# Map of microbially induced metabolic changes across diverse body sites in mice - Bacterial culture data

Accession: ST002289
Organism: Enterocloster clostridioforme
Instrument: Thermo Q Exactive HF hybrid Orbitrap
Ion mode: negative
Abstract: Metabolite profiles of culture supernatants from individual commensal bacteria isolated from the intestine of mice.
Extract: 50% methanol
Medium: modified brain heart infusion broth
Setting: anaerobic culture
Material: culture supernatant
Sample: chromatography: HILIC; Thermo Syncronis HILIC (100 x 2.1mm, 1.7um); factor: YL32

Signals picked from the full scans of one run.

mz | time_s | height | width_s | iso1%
545.245 | 484 | 8.9e3 | 4 | -
360.176 | 485 | 2.6e4 | 4 | -
508.236 | 485 | 2.4e4 | 4 | 23
427.218 | 485 | 1.7e4 | 5 | -
672.333 | 485 | 1.2e4 | 14 | 41
316.150 | 486 | 8.3e4 | 4 | 14
203.103 | 486 | 5.4e4 | 4 | -
454.265 | 486 | 3.5e4 | 5 | 20
157.872 | 486 | 3.2e4 | 3 | -
439.218 | 486 | 3.1e4 | 5 | 23
417.233 | 486 | 1.6e4 | 5 | -
253.079 | 486 | 1.5e4 | 3 | -
364.147 | 486 | 1.2e4 | 2 | -
327.166 | 486 | 1.2e4 | 5 | -
237.087 | 487 | 7.3e4 | 4 | 11
301.150 | 487 | 3.5e4 | 4 | 16
386.153 | 487 | 2.8e4 | 4 | -
241.079 | 487 | 2.1e4 | 2 | -
356.142 | 487 | 1.5e4 | 4 | -
302.134 | 487 | 1.5e4 | 3 | -
459.244 | 487 | 1.1e4 | 4 | -
688.326 | 487 | 1.0e4 | 3 | -
235.075 | 487 | 2.9e4 | 3 | -
349.160 | 487 | 2.5e4 | 12 | 19
473.223 | 487 | 1.9e4 | 4 | -
320.127 | 487 | 1.9e4 | 4 | -
605.289 | 487 | 1.6e4 | 2 | -
344.108 | 487 | 1.2e4 | 5 | -
310.113 | 487 | 1.1e4 | 5 | -
458.260 | 487 | 1.0e4 | 3 | -
293.113 | 488 | 5.6e4 | 4 | 16
198.049 | 488 | 5.4e4 | 3 | -
174.076 | 488 | 5.1e4 | 3 | -
277.085 | 488 | 3.3e4 | 2 | -
406.192 | 488 | 3.1e4 | 3 | 21
574.253 | 488 | 1.6e4 | 4 | -
364.161 | 488 | 1.6e4 | 4 | -
300.155 | 488 | 9.0e3 | 3 | -
332.099 | 489 | 5.9e4 | 17 | -
360.187 | 489 | 5.0e4 | 3 | -
435.198 | 489 | 4.6e4 | 3 | -
332.181 | 489 | 4.5e4 | 3 | -
505.195 | 489 | 4.2e4 | 3 | -
242.125 | 489 | 2.5e4 | 4 | -
326.132 | 489 | 2.5e4 | 4 | -
199.037 | 489 | 2.3e4 | 3 | -
275.069 | 489 | 2.0e4 | 3 | -
312.116 | 489 | 1.7e4 | 5 | -
403.164 | 489 | 1.7e4 | 4 | -
704.357 | 489 | 1.6e4 | 3 | -
475.221 | 489 | 1.1e4 | 3 | -
526.213 | 489 | 1.1e4 | 3 | -
386.203 | 489 | 9.8e3 | 3 | -
346.160 | 490 | 7.2e4 | 3 | 15
309.108 | 490 | 3.6e4 | 3 | -
373.171 | 490 | 2.7e4 | 3 | -
342.126 | 490 | 1.2e4 | 6 | -
306.111 | 490 | 1.1e4 | 8 | -
329.181 | 491 | 8.5e4 | 4 | 16
640.328 | 491 | 8.4e4 | 3 | 31
348.122 | 491 | 3.0e4 | 5 | -
360.176 | 491 | 2.2e4 | 8 | -
385.135 | 491 | 1.5e4 | 3 | -
300.191 | 491 | 1.1e4 | 4 | -
252.098 | 491 | 1.0e4 | 8 | -
486.233 | 491 | 9.7e3 | 5 | -
415.181 | 491 | 8.8e3 | 4 | -
316.150 | 491 | 7.9e4 | 3 | 15
216.048 | 491 | 4.6e4 | 3 | -
144.027 | 491 | 2.6e4 | 2 | -
421.181 | 491 | 2.4e4 | 5 | 15
240.009 | 491 | 1.6e4 | 3 | -
248.904 | 491 | 1.5e4 | 19 | -
313.139 | 491 | 1.5e4 | 2 | -
142.981 | 491 | 1.3e4 | 20 | -
457.228 | 491 | 1.2e4 | 6 | -
349.150 | 491 | 9.8e3 | 4 | -
72.009 | 491 | 9.1e3 | 3 | -
707.333 | 491 | 9.1e3 | 3 | -
114.019 | 492 | 6.2e4 | 4 | -
258.069 | 492 | 4.3e4 | 3 | -
187.071 | 492 | 3.5e4 | 3 | -
575.336 | 492 | 3.0e4 | 4 | -
112.963 | 492 | 1.9e4 | 19 | -
470.260 | 492 | 1.9e4 | 3 | -
95.025 | 492 | 1.3e4 | 4 | -
398.202 | 492 | 1.2e4 | 5 | -
445.228 | 492 | 1.1e4 | 3 | -
366.213 | 492 | 1.1e4 | 4 | -
403.218 | 492 | 1.1e4 | 8 | -
277.121 | 492 | 1.1e4 | 4 | -
555.312 | 492 | 9.2e3 | 5 | -
190.887 | 492 | 8.9e3 | 45 | -
256.129 | 493 | 7.5e4 | 2 | -
355.197 | 493 | 7.2e4 | 3 | 15
560.237 | 493 | 6.3e4 | 3 | 25
230.113 | 493 | 4.3e4 | 3 | -
375.187 | 493 | 3.4e4 | 5 | 19
213.048 | 493 | 2.9e4 | 3 | -
359.192 | 493 | 2.0e4 | 4 | -
273.108 | 493 | 1.7e4 | 3 | -
372.137 | 493 | 1.6e4 | 3 | -
374.155 | 493 | 1.5e4 | 5 | -
127.051 | 493 | 1.3e4 | 2 | -
544.260 | 493 | 9.6e3 | 2 | -
550.260 | 493 | 9.0e3 | 5 | -
412.218 | 494 | 5.0e4 | 6 | 22
203.103 | 494 | 4.5e4 | 5 | -
302.134 | 494 | 3.2e4 | 5 | -
379.170 | 494 | 3.0e4 | 5 | 16
182.056 | 494 | 1.8e4 | 3 | -
494.221 | 494 | 1.8e4 | 3 | -
337.150 | 494 | 1.3e4 | 4 | -
594.250 | 494 | 3.4e4 | 3 | 30
704.305 | 494 | 3.3e4 | 5 | 30
435.186 | 494 | 2.5e4 | 5 | 23
576.268 | 494 | 2.1e4 | 5 | -
389.202 | 494 | 1.4e4 | 4 | -
366.129 | 494 | 1.3e4 | 3 | -
217.118 | 494 | 1.2e4 | 3 | -
687.417 | 494 | 1.2e4 | 4 | -
419.213 | 494 | 8.8e3 | 5 | -
258.914 | 495 | 7.2e4 | 2 | -
326.828 | 495 | 5.2e4 | 4 | -
232.931 | 495 | 5.0e4 | 3 | -
299.918 | 495 | 4.4e4 | 4 | -
92.920 | 495 | 4.2e4 | 4 | -
349.865 | 495 | 4.1e4 | 4 | -
188.932 | 495 | 3.9e4 | 3 | -
158.846 | 495 | 3.4e4 | 4 | -
362.874 | 495 | 3.2e4 | 3 | -
390.868 | 495 | 3.0e4 | 4 | -
326.902 | 495 | 2.9e4 | 4 | -
144.943 | 495 | 2.9e4 | 3 | -
138.906 | 495 | 2.9e4 | 5 | -
130.874 | 495 | 2.6e4 | 4 | -
181.071 | 495 | 2.5e4 | 8 | -
339.836 | 495 | 2.4e4 | 4 | -
404.844 | 495 | 2.3e4 | 4 | -
338.857 | 495 | 2.1e4 | 4 | -
189.931 | 495 | 2.0e4 | 31 | -
498.255 | 495 | 1.6e4 | 4 | -
642.320 | 495 | 1.5e4 | 4 | 29
241.118 | 495 | 1.5e4 | 16 | -
113.008 | 495 | 1.4e4 | 17 | -
415.218 | 495 | 1.2e4 | 3 | -
388.171 | 496 | 3.3e4 | 3 | -
502.773 | 496 | 1.4e4 | 3 | -
740.321 | 496 | 1.3e4 | 4 | 34
224.076 | 496 | 1.3e4 | 5 | -
178.071 | 496 | 1.1e4 | 10 | -
372.187 | 496 | 1.0e4 | 5 | -
323.027 | 497 | 7.3e4 | 4 | -
332.145 | 497 | 5.0e4 | 5 | 11
477.281 | 497 | 3.6e4 | 4 | -
171.077 | 497 | 2.7e4 | 5 | -
230.113 | 497 | 2.4e4 | 4 | -
420.197 | 497 | 1.4e4 | 5 | -
134.864 | 497 | 6.2e4 | 4 | -
134.865 | 497 | 4.5e4 | 4 | -
569.291 | 497 | 4.1e4 | 3 | 28
484.239 | 497 | 3.9e4 | 6 | 22
331.161 | 497 | 3.8e4 | 4 | -
232.025 | 497 | 1.5e4 | 2 | -
167.996 | 497 | 1.5e4 | 3 | -
663.298 | 497 | 1.4e4 | 6 | -
510.215 | 497 | 1.3e4 | 5 | -
324.118 | 497 | 1.0e4 | 8 | -
456.244 | 497 | 9.0e3 | 5 | -
511.265 | 498 | 3.0e4 | 3 | 25
573.265 | 498 | 1.6e4 | 5 | 30
189.087 | 499 | 6.9e4 | 4 | -
406.181 | 499 | 2.2e4 | 4 | -
318.129 | 499 | 2.2e4 | 3 | -
566.256 | 499 | 1.5e4 | 3 | -
399.270 | 499 | 1.4e4 | 3 | -
407.165 | 499 | 1.2e4 | 3 | -
327.166 | 499 | 1.0e4 | 4 | -
315.079 | 500 | 8.5e4 | 3 | -
346.160 | 500 | 7.3e4 | 3 | -
301.150 | 500 | 7.3e4 | 3 | -
232.931 | 500 | 6.9e4 | 3 | -
236.014 | 500 | 5.5e4 | 3 | -
258.914 | 500 | 5.1e4 | 4 | -
373.171 | 500 | 4.7e4 | 3 | 13
514.249 | 500 | 4.7e4 | 3 | -
188.932 | 500 | 4.3e4 | 3 | -
560.255 | 500 | 4.3e4 | 3 | 24
165.018 | 500 | 3.6e4 | 3 | -
144.943 | 500 | 3.5e4 | 5 | -
229.936 | 500 | 3.1e4 | 3 | -
371.192 | 500 | 2.5e4 | 4 | -
194.923 | 500 | 2.2e4 | 227 | -
431.150 | 500 | 2.1e4 | 3 | -
61.988 | 500 | 2.1e4 | 25 | -
309.108 | 500 | 2.1e4 | 3 | -
302.134 | 500 | 2.0e4 | 4 | -
405.197 | 500 | 1.9e4 | 3 | -
84.009 | 500 | 1.8e4 | 27 | -
259.128 | 500 | 1.7e4 | 4 | -
245.113 | 500 | 1.5e4 | 3 | -
361.171 | 500 | 1.5e4 | 4 | -
340.197 | 500 | 1.5e4 | 4 | -
121.029 | 500 | 1.3e4 | 4 | -
129.019 | 500 | 1.3e4 | 3 | -
445.192 | 500 | 1.3e4 | 4 | -
255.134 | 500 | 1.2e4 | 167 | -
230.006 | 500 | 1.2e4 | 3 | -
417.197 | 500 | 1.2e4 | 4 | -
573.286 | 500 | 1.1e4 | 4 | -
470.223 | 500 | 1.1e4 | 4 | -
500.234 | 500 | 1.1e4 | 4 | -
335.144 | 500 | 9.8e3 | 3 | -
433.192 | 500 | 9.8e3 | 3 | -
645.307 | 500 | 9.6e3 | 5 | -
251.988 | 500 | 9.1e3 | 3 | -
263.069 | 500 | 9.0e3 | 4 | -
685.315 | 500 | 8.5e4 | 3 | 70
517.213 | 500 | 8.4e4 | 3 | -
463.148 | 500 | 4.8e4 | 2 | -
380.228 | 500 | 3.8e4 | 6 | 23
188.103 | 500 | 3.1e4 | 3 | -
716.344 | 500 | 2.7e4 | 3 | -
502.213 | 500 | 2.5e4 | 3 | -
501.229 | 500 | 2.2e4 | 3 | -
296.064 | 500 | 1.9e4 | 15 | -
458.223 | 500 | 1.7e4 | 3 | -
299.134 | 500 | 1.6e4 | 3 | -
405.249 | 500 | 1.3e4 | 4 | -
365.155 | 500 | 1.2e4 | 4 | -
527.281 | 500 | 1.1e4 | 4 | -
428.213 | 501 | 5.0e4 | 4 | 18
431.176 | 501 | 2.8e4 | 4 | -
173.092 | 501 | 2.8e4 | 4 | -
229.082 | 501 | 2.4e4 | 3 | -
336.130 | 501 | 1.4e4 | 4 | -
416.213 | 501 | 1.0e4 | 7 | -
444.208 | 501 | 1.0e4 | 5 | -
272.124 | 501 | 9.8e3 | 4 | -
201.087 | 502 | 8.8e4 | 3 | -
371.264 | 502 | 5.7e4 | 5 | 18
604.244 | 502 | 4.0e4 | 3 | -
306.093 | 502 | 2.8e4 | 8 | 16
413.163 | 502 | 1.7e4 | 7 | -
457.192 | 502 | 9.6e3 | 4 | -
546.732 | 503 | 6.1e4 | 3 | -
613.263 | 503 | 3.6e4 | 3 | -
573.250 | 503 | 2.9e4 | 2 | -
628.307 | 503 | 2.7e4 | 6 | 37
157.011 | 503 | 2.6e4 | 7 | -
268.085 | 503 | 2.5e4 | 3 | -
381.187 | 503 | 1.8e4 | 3 | -
355.172 | 503 | 1.5e4 | 3 | -
100.914 | 503 | 1.4e4 | 5 | -
115.897 | 503 | 1.1e4 | 7 | -
497.250 | 503 | 1.1e4 | 3 | -
174.087 | 503 | 5.7e4 | 3 | -
102.948 | 503 | 4.6e4 | 3 | -
131.082 | 503 | 3.1e4 | 3 | -
252.145 | 503 | 1.8e4 | 3 | -
463.265 | 503 | 1.4e4 | 3 | -
385.255 | 504 | 2.7e4 | 3 | -
290.134 | 504 | 2.3e4 | 3 | -
267.145 | 504 | 2.1e4 | 4 | -
188.103 | 504 | 1.9e4 | 3 | -
478.676 | 504 | 1.6e4 | 2 | -
288.119 | 504 | 1.5e4 | 3 | -
115.944 | 504 | 1.2e4 | 5 | -
243.058 | 504 | 1.1e4 | 3 | -
291.022 | 504 | 9.4e3 | 7 | -
511.212 | 504 | 8.8e3 | 2 | -
586.281 | 505 | 4.3e4 | 4 | 29
100.926 | 505 | 4.2e4 | 8 | -
566.748 | 505 | 3.7e4 | 3 | 57
660.308 | 505 | 3.4e4 | 4 | 25
346.054 | 505 | 2.7e4 | 4 | -
175.957 | 505 | 1.6e4 | 21 | -
115.897 | 505 | 1.3e4 | 19 | -
519.239 | 505 | 9.4e3 | 5 | -
170.870 | 506 | 8.9e4 | 5 | -
172.867 | 506 | 5.5e4 | 5 | -
180.899 | 506 | 4.4e4 | 5 | -
461.187 | 506 | 4.2e4 | 3 | 17
205.082 | 506 | 4.0e4 | 3 | -
132.867 | 506 | 3.8e4 | 3 | -
559.268 | 506 | 3.0e4 | 5 | -
136.909 | 506 | 2.5e4 | 5 | -
327.166 | 506 | 2.4e4 | 3 | -
188.932 | 506 | 2.3e4 | 3 | -
134.864 | 506 | 2.0e4 | 5 | -
318.129 | 506 | 1.9e4 | 5 | -
258.914 | 506 | 1.7e4 | 5 | -
389.221 | 506 | 1.5e4 | 3 | -
391.233 | 506 | 1.4e4 | 3 | -
429.197 | 506 | 1.3e4 | 3 | -
136.862 | 506 | 9.1e3 | 5 | -
332.145 | 506 | 7.6e4 | 3 | -
630.305 | 506 | 4.3e4 | 3 | -
171.006 | 506 | 2.5e4 | 3 | -
276.119 | 506 | 2.4e4 | 7 | -
511.322 | 506 | 1.8e4 | 3 | -
115.943 | 506 | 1.3e4 | 14 | -
474.218 | 506 | 1.3e4 | 3 | -
262.019 | 506 | 1.1e4 | 10 | -
529.260 | 506 | 1.0e4 | 5 | -
421.243 | 506 | 9.4e3 | 2 | -
210.087 | 507 | 8.6e4 | 3 | -
403.181 | 507 | 6.4e4 | 4 | 17
203.066 | 507 | 6.3e4 | 5 | -
676.303 | 507 | 2.4e4 | 3 | -
301.129 | 507 | 2.1e4 | 3 | -
216.098 | 507 | 1.9e4 | 5 | -
296.085 | 507 | 1.4e4 | 4 | -
326.182 | 507 | 9.4e3 | 4 | -
464.122 | 508 | 5.0e4 | 2 | -
260.087 | 508 | 4.4e4 | 2 | -
432.184 | 508 | 4.3e4 | 2 | -
100.926 | 508 | 3.3e4 | 4 | -
365.194 | 508 | 3.0e4 | 2 | -
722.297 | 508 | 2.5e4 | 3 | -
435.234 | 508 | 1.9e4 | 4 | -
419.176 | 508 | 9.8e3 | 4 | -
500.307 | 508 | 9.3e3 | 4 | -
246.108 | 509 | 5.1e4 | 3 | -
320.171 | 509 | 4.1e4 | 3 | -
433.192 | 509 | 3.5e4 | 3 | -
385.171 | 509 | 3.2e4 | 2 | -
373.171 | 509 | 2.6e4 | 3 | -
414.270 | 509 | 1.4e4 | 5 | -
454.301 | 509 | 1.4e4 | 4 | -
304.113 | 509 | 1.2e4 | 5 | -
547.224 | 509 | 7.0e4 | 2 | 45
275.087 | 509 | 4.8e4 | 2 | -
346.124 | 509 | 3.6e4 | 3 | -
460.203 | 509 | 3.3e4 | 3 | -
119.924 | 509 | 1.9e4 | 16 | -
594.250 | 509 | 1.8e4 | 11 | 30
544.223 | 509 | 1.8e4 | 3 | -
161.056 | 509 | 1.7e4 | 3 | -
367.070 | 509 | 1.7e4 | 3 | -
526.249 | 509 | 1.5e4 | 4 | -
306.129 | 509 | 1.2e4 | 4 | -
421.218 | 509 | 9.8e3 | 6 | -
297.084 | 509 | 9.4e3 | 4 | -
313.150 | 509 | 9.3e3 | 5 | -
458.296 | 509 | 9.0e3 | 4 | -
704.326 | 510 | 7.7e4 | 2 | -
219.061 | 510 | 6.1e4 | 2 | -
324.166 | 510 | 5.6e4 | 6 | -
368.192 | 510 | 4.9e4 | 3 | -
414.197 | 510 | 4.9e4 | 2 | -
357.176 | 510 | 2.5e4 | 4 | -
357.224 | 510 | 2.4e4 | 4 | -
524.325 | 510 | 2.0e4 | 2 | -
587.265 | 510 | 1.7e4 | 3 | -
273.119 | 510 | 1.5e4 | 5 | -
355.233 | 510 | 1.5e4 | 3 | -
543.239 | 510 | 1.4e4 | 3 | -
486.291 | 510 | 1.0e4 | 6 | -
343.160 | 510 | 9.1e3 | 8 | -
259.103 | 511 | 4.2e4 | 2 | -
341.145 | 511 | 2.0e4 | 3 | -
202.082 | 511 | 1.9e4 | 2 | -
262.103 | 511 | 1.4e4 | 5 | -
691.231 | 511 | 1.3e4 | 3 | -
302.099 | 512 | 6.9e4 | 3 | -
88.040 | 512 | 6.5e4 | 5 | -
358.106 | 512 | 5.9e4 | 4 | -
329.218 | 512 | 5.9e4 | 5 | -
232.093 | 512 | 5.6e4 | 3 | -
343.233 | 512 | 3.8e4 | 3 | -
487.286 | 512 | 3.3e4 | 2 | -
433.155 | 512 | 2.3e4 | 3 | -
292.114 | 512 | 1.4e4 | 2 | -
115.003 | 512 | 1.3e4 | 5 | -
200.017 | 512 | 1.3e4 | 5 | -
329.145 | 512 | 1.1e4 | 8 | -
400.182 | 512 | 9.6e3 | 5 | -
326.168 | 512 | 9.5e3 | 4 | -
396.187 | 512 | 2.6e4 | 4 | -
387.234 | 512 | 2.0e4 | 3 | -
429.197 | 512 | 1.6e4 | 3 | -
623.247 | 512 | 1.2e4 | 3 | -
218.077 | 512 | 1.2e4 | 3 | -
336.166 | 512 | 1.1e4 | 4 | -
285.101 | 512 | 9.0e3 | 3 | -
257.124 | 513 | 6.6e4 | 5 | 10
136.891 | 513 | 5.4e4 | 8 | -
559.234 | 513 | 4.1e4 | 4 | 29
290.098 | 513 | 3.4e4 | 3 | -
78.959 | 513 | 2.5e4 | 3 | -
343.208 | 513 | 2.3e4 | 5 | -
165.018 | 513 | 2.2e4 | 4 | -
135.894 | 513 | 1.9e4 | 5 | -
238.993 | 513 | 1.8e4 | 4 | -
453.208 | 513 | 1.3e4 | 3 | -
430.228 | 513 | 1.3e4 | 7 | -
196.900 | 513 | 9.5e3 | 23 | -
222.048 | 514 | 5.0e4 | 3 | -
308.160 | 514 | 3.5e4 | 2 | -
